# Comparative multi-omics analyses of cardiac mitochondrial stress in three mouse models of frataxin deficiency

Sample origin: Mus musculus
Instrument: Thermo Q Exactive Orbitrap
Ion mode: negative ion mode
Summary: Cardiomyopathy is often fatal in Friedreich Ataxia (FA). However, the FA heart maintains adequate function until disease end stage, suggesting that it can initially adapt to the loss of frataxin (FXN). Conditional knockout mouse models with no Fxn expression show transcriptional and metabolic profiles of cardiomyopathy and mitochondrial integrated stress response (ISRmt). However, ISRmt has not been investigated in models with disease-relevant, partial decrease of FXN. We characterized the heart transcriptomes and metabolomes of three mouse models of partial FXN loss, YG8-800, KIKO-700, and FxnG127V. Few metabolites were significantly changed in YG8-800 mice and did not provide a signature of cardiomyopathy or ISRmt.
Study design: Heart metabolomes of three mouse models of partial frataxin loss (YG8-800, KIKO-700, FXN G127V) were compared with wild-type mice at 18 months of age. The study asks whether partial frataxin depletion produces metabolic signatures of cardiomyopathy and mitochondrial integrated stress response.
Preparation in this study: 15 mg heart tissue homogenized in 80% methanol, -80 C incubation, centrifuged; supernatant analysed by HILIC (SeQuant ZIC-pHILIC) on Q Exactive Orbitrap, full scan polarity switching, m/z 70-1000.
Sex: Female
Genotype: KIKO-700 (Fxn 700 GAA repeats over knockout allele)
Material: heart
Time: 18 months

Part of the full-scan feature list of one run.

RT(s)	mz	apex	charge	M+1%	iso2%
8	122.025	3.1e5	-	-	-
24	122.025	3.1e5	-	-	-
24	155.001	1.8e5	-	-	-
32	89.024	1.3e6	-	-	-
45	155.001	1.7e5	-	-	-
53	88.004	9.5e5	-	-	-
54	117.019	1.5e6	-	-	-
54	122.025	2.8e5	-	-	-
113	417.322	8.3e6	1	26	4
113	393.278	3.2e5	1	24	33
113	461.099	2.8e5	1	17	-
113	165.041	2.1e5	-	-	-
113	403.306	1.8e5	1	24	-
114	112.052	3.7e6	-	-	-
114	389.291	9.6e5	1	23	4
114	434.266	3.6e5	1	25	-
114	293.179	3.4e5	1	16	5
114	374.245	3.0e5	1	22	-
115	89.024	1.3e6	-	-	-
115	426.967	1.3e6	1	8	4
115	311.168	7.0e5	1	19	4
115	397.086	3.6e5	1	12	-
115	325.184	2.8e5	1	25	-
115	640.399	2.7e5	1	38	-
116	265.148	4.4e7	1	13	5
116	531.303	6.9e5	1	28	9
116	541.359	2.6e5	1	33	-
116	473.218	2.3e5	1	28	-
116	553.285	2.2e5	1	30	-
118	297.153	5.7e5	1	16	6
119	483.317	3.9e5	1	26	5
119	239.060	2.4e5	-	-	-
119	265.160	2.2e5	-	-	-
120	283.264	2.6e6	1	19	2
120	303.233	2.1e5	1	23	-
120	279.127	1.7e5	1	14	-
121	425.275	2.7e5	1	25	-
121	279.233	2.0e5	1	19	-
122	255.233	1.9e6	1	17	2
122	249.153	4.0e5	1	12	-
125	305.179	1.8e6	1	16	5
125	368.174	1.7e5	1	16	-
127	168.989	2.2e6	1	3	-
127	110.025	3.4e5	-	-	-
127	239.129	2.3e5	1	16	-
129	212.979	9.5e5	1	5	-
129	227.202	3.2e5	1	14	-
130	233.046	5.0e5	1	5	-
130	582.377	2.2e5	1	35	-
131	223.170	1.8e5	1	14	-
133	88.004	1.1e6	-	-	-
133	122.025	2.5e5	-	-	-
133	241.181	1.7e5	1	15	-
134	199.170	2.4e6	1	13	1
134	293.176	1.8e5	1	20	-
134	124.040	1.7e5	-	-	-
135	239.165	1.6e5	1	17	-
136	197.154	1.7e5	1	13	-
138	289.184	3.8e5	1	16	-
138	151.040	1.5e5	-	-	-
141	213.149	3.2e5	1	14	-
141	554.345	2.0e5	1	32	-
144	171.139	9.3e5	1	10	-
147	320.042	2.0e5	1	16	10
152	157.123	1.3e6	1	10	-
153	121.999	2.3e5	-	-	-
154	187.134	3.0e5	1	12	-
160	201.113	1.8e5	1	11	-
162	248.080	2.7e5	2	28	-
164	89.024	1.2e6	-	-	-
164	187.007	9.7e5	1	8	4
164	143.108	8.5e5	1	9	-
173	122.025	2.1e5	-	-	-
177	242.176	6.5e5	1	13	-
178	159.102	1.2e6	1	9	-
178	129.092	3.0e5	1	8	-
178	171.103	1.6e5	-	-	-
179	514.284	4.6e5	1	31	5
187	89.024	1.1e6	-	-	-
187	122.025	2.0e5	-	-	-
191	149.998	2.0e5	-	-	-
194	112.985	6.0e6	1	2	-
194	172.991	1.9e5	-	-	-
195	122.025	2.2e5	-	-	-
204	89.024	1.2e6	-	-	-
204	115.076	2.6e5	1	8	4
207	121.041	2.4e5	1	7	-
210	234.098	1.6e5	-	-	-
221	241.083	1.5e5	-	-	-
225	122.025	2.1e5	-	-	-
227	89.024	1.1e6	-	-	-
232	122.025	2.0e5	-	-	-
249	119.947	2.5e5	-	-	-
251	117.019	1.0e6	-	-	-
252	131.071	2.3e5	1	8	-
253	89.024	1.1e6	-	-	-
257	146.966	8.4e5	-	-	-
257	122.025	2.0e5	-	-	-
260	234.098	1.6e5	1	11	-
273	204.030	2.4e5	-	-	-
